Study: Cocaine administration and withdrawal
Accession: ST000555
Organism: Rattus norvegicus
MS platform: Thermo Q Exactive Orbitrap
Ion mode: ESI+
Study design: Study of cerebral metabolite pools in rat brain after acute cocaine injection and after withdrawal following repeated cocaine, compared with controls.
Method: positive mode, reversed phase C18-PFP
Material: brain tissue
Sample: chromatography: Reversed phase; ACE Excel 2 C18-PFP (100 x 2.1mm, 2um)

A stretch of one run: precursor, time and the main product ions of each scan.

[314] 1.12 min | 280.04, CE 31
262.15 (999)

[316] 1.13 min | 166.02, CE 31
131.12 (21), 148.96 (999)

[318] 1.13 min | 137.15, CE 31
73.16 (46), 90.15 (21), 92.23 (40), 95.26 (79), 99.24 (38), 108.14 (36), 110.25 (64), 118.24 (136), 119.05 (506), 137.13 (999)

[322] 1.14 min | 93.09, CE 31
57.10 (110), 75.08 (999)

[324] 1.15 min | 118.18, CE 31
72.09 (999)

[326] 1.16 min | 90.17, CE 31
59.90 (42), 61.87 (923), 72.14 (999), 73.13 (16), 90.19 (30)

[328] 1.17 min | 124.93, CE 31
67.31 (98), 68.25 (273), 69.16 (328), 81.14 (415), 82.15 (280), 96.10 (248), 97.14 (831), 106.10 (486), 107.19 (999), 125.14 (278)

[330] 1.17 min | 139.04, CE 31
81.13 (57), 83.05 (138), 93.17 (71), 95.12 (130), 96.20 (30), 97.09 (49), 110.05 (52), 111.08 (168), 120.24 (66), 121.10 (999)

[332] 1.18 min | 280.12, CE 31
262.10 (999)

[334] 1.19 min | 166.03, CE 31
131.07 (24), 149.02 (999)

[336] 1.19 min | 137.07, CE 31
81.12 (174), 90.20 (95), 91.19 (86), 94.11 (103), 95.19 (248), 100.09 (99), 108.33 (107), 118.34 (103), 119.07 (324), 137.11 (999)

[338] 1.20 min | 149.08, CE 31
73.11 (40), 88.11 (53), 93.06 (40), 102.11 (319), 103.14 (106), 107.13 (72), 121.13 (386), 130.05 (999), 131.07 (984), 132.09 (68)

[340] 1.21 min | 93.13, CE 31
57.12 (79), 75.16 (999)

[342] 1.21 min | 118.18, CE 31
72.15 (999)

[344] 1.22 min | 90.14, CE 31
58.90 (11), 60.97 (184), 61.87 (999), 71.53 (131), 72.16 (868), 73.03 (32), 90.18 (24)

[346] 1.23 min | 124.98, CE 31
69.17 (129), 79.08 (83), 81.10 (188), 82.08 (145), 83.14 (69), 96.16 (115), 97.17 (329), 106.02 (150), 107.12 (999), 125.16 (116)

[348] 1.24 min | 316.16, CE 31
91.19 (17), 119.11 (26), 137.08 (999), 154.06 (916), 280.15 (16), 298.14 (119)

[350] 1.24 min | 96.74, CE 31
55.20 (218), 68.09 (75), 69.12 (644), 79.09 (999)

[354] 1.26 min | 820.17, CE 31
399.80 (230), 409.27 (318), 426.17 (558), 648.77 (343), 649.38 (345), 674.82 (362), 730.11 (310), 737.99 (999), 738.66 (919), 809.66 (686)

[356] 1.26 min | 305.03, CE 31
153.04 (999), 158.19 (13), 175.11 (368), 227.10 (64), 228.07 (25), 270.09 (39), 287.14 (24)

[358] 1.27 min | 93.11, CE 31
57.09 (114), 75.08 (999)

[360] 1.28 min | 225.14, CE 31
178.11 (12), 208.05 (999)

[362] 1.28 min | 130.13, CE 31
84.05 (999), 85.13 (19), 102.18 (17)

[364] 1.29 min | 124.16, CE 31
81.26 (11), 107.07 (999)

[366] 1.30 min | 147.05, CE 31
85.16 (184), 86.18 (375), 100.04 (209), 101.10 (176), 102.16 (218), 118.14 (109), 119.10 (110), 128.07 (630), 129.10 (999), 130.06 (322)

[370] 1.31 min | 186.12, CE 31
139.31 (21), 140.16 (245), 141.22 (12), 168.20 (78), 169.10 (999), 170.16 (49)

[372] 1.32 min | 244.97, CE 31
113.18 (999)

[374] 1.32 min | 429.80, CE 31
169.20 (145), 186.18 (999), 294.12 (57), 341.12 (843), 342.11 (169), 353.11 (248), 370.23 (81), 371.30 (95), 412.26 (105), 413.01 (265)

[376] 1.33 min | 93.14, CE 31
57.08 (115), 75.05 (999)

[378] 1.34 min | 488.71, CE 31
164.08 (999), 165.19 (53), 244.94 (694), 326.12 (387), 395.82 (46), 445.21 (53), 468.99 (102), 470.10 (277), 471.06 (166), 472.37 (50)

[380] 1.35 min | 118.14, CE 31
58.21 (26), 72.12 (361), 76.18 (39), 100.08 (999)

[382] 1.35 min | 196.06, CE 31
150.14 (20), 164.09 (51), 178.01 (999), 179.13 (63), 196.06 (311)

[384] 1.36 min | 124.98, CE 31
68.17 (52), 69.14 (183), 81.12 (137), 82.24 (103), 96.39 (69), 97.20 (268), 106.04 (79), 107.16 (999), 108.18 (60), 125.13 (97)

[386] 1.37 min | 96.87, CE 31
55.10 (328), 67.23 (121), 69.04 (999), 70.08 (28), 75.18 (81), 79.13 (865), 80.99 (39), 97.11 (33)

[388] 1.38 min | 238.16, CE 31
178.16 (44), 192.12 (88), 193.22 (16), 194.11 (248), 195.11 (25), 202.08 (23), 220.11 (999), 221.10 (99)

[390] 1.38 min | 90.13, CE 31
57.42 (11), 58.49 (16), 60.52 (53), 61.23 (95), 61.97 (564), 72.13 (999), 73.16 (19), 90.15 (18)

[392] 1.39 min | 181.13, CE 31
133.14 (60), 134.38 (152), 135.06 (999), 136.08 (72), 138.17 (30), 148.97 (62), 162.14 (18), 163.08 (63), 164.01 (53), 181.09 (13)

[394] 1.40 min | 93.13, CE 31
57.11 (112), 75.06 (999)

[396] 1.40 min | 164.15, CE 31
89.07 (166), 107.06 (628), 118.09 (293), 131.96 (999), 134.00 (530), 137.12 (347), 145.07 (174), 146.10 (215), 147.13 (154), 164.20 (146)

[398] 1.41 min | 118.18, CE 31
57.13 (13), 72.10 (999), 100.07 (118)

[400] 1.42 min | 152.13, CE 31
89.16 (25), 93.15 (43), 107.13 (420), 108.17 (72), 109.14 (85), 121.17 (20), 123.11 (194), 124.18 (50), 133.14 (89), 135.03 (999)

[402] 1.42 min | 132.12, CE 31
86.25 (999)

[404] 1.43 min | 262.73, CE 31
86.16 (63), 131.08 (41), 132.17 (999), 173.10 (190), 187.08 (199), 212.99 (43), 231.00 (458), 244.04 (62), 245.11 (74), 248.98 (51)

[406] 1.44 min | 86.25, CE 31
58.08 (11), 69.18 (999)

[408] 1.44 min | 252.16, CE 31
136.08 (363), 137.20 (29), 162.12 (329), 163.19 (31), 188.11 (71), 192.10 (129), 206.07 (596), 207.18 (65), 234.08 (999), 235.17 (104)

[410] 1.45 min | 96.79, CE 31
55.18 (527), 67.28 (128), 69.14 (999)

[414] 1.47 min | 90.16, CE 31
59.65 (196), 61.82 (999), 72.07 (951), 90.15 (189)

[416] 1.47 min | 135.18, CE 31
89.11 (999), 90.16 (10)

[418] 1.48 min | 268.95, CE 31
137.17 (999)

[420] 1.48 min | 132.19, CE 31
86.23 (999)

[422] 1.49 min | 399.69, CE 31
164.11 (679), 195.16 (355), 220.48 (473), 268.11 (507), 271.97 (398), 321.87 (917), 327.18 (278), 328.14 (864), 356.54 (332), 380.95 (999)

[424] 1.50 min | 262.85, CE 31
131.13 (238), 149.24 (212), 172.98 (558), 187.11 (376), 204.07 (671), 216.06 (536), 217.03 (506), 231.01 (999), 243.96 (657), 244.98 (342)

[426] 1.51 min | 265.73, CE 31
132.18 (361), 176.10 (85), 191.07 (999), 192.20 (208), 218.93 (453), 220.07 (89), 233.98 (135), 247.07 (288), 248.16 (135), 251.04 (158)

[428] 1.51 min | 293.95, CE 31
132.13 (33), 248.20 (12), 276.15 (999)

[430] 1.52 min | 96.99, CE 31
55.18 (127), 69.08 (999), 97.18 (176)

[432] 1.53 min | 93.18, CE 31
63.99 (302), 75.06 (470), 77.11 (999)

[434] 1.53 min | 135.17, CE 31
86.17 (25), 89.11 (999)

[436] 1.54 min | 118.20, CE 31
72.11 (999), 100.09 (29)

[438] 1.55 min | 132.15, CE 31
86.12 (999)

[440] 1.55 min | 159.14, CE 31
99.15 (999), 100.13 (652), 117.10 (103), 141.02 (213)

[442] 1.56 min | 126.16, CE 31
109.06 (999)

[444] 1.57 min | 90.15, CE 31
58.26 (13), 60.28 (43), 61.19 (80), 62.02 (787), 72.01 (999), 90.16 (28)

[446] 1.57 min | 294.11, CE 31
276.17 (999)

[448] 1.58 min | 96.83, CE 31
55.15 (500), 57.22 (31), 69.15 (739), 79.17 (999), 88.15 (20), 97.10 (45)

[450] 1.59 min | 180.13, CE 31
110.10 (226), 133.10 (148), 134.16 (223), 135.14 (357), 137.10 (999), 138.13 (85), 162.13 (351), 163.19 (494), 165.04 (76), 180.08 (632)

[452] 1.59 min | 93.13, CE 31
57.15 (133), 75.07 (999)

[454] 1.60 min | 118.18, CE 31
72.14 (999), 100.11 (12)

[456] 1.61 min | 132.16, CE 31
86.24 (999)

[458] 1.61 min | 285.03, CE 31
153.06 (999)

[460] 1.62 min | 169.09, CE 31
107.13 (64), 109.10 (42), 123.13 (163), 124.21 (25), 137.08 (154), 140.23 (48), 141.12 (400), 150.18 (180), 151.09 (999), 152.09 (177)

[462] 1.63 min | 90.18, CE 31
58.24 (16), 59.11 (19), 60.19 (17), 61.35 (203), 62.05 (709), 72.05 (999)

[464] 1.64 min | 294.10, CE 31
276.15 (999)

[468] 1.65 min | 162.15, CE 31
90.12 (125), 116.08 (371), 117.09 (14), 143.98 (999), 145.09 (19)

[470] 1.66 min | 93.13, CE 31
57.15 (112), 75.09 (999)

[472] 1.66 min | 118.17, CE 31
72.17 (999), 100.08 (11)

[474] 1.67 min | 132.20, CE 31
86.24 (999)

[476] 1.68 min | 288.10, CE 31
189.19 (11), 270.13 (999)

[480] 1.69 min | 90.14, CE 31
59.61 (19), 61.35 (383), 62.13 (491), 72.16 (999), 72.99 (30), 90.09 (45)

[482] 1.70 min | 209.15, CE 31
94.09 (15), 136.08 (11), 163.11 (27), 192.03 (999)

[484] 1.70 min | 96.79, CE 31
55.19 (75), 57.05 (66), 67.14 (80), 68.48 (21), 69.25 (596), 79.17 (999), 82.10 (38)

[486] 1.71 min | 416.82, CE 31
146.21 (21), 192.09 (217), 209.06 (999), 398.42 (16), 399.32 (23), 400.23 (16)

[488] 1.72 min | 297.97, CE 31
152.11 (999)

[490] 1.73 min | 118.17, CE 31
72.11 (999), 100.07 (15)

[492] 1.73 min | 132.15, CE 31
86.12 (999)

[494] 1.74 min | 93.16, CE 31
57.18 (142), 75.11 (999)

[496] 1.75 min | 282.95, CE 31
137.05 (999), 237.02 (11), 239.09 (10), 265.15 (12), 266.10 (10)

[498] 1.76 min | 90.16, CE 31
58.24 (26), 59.79 (29), 61.21 (330), 62.03 (938), 72.12 (999), 73.21 (39), 90.12 (71)

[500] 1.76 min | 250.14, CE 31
136.10 (999), 137.10 (56), 144.12 (10), 231.05 (29), 232.17 (34)

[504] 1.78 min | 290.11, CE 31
171.19 (23), 272.16 (999)

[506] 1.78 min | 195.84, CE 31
70.21 (55), 89.11 (186), 133.13 (205), 138.19 (64), 151.14 (106), 154.19 (45), 163.92 (999), 177.07 (156), 178.07 (178), 179.15 (29)

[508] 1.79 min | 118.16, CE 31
72.10 (999), 100.08 (11)

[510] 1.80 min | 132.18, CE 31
86.15 (999)

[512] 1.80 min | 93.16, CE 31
57.19 (111), 75.05 (999)

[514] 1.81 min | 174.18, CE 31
126.19 (11), 127.18 (177), 128.26 (999), 156.07 (15), 157.17 (31)

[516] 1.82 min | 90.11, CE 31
57.16 (23), 59.88 (57), 61.46 (565), 62.09 (634), 69.83 (36), 72.20 (999), 90.27 (14)

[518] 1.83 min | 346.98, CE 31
128.20 (44), 174.16 (999)

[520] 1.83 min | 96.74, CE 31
69.17 (999), 79.50 (823)

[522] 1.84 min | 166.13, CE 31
120.13 (999), 149.01 (28)

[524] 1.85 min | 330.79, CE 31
120.12 (68), 166.09 (999)

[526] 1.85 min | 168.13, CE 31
120.20 (216), 121.13 (999), 122.21 (48), 149.15 (10), 150.12 (41)
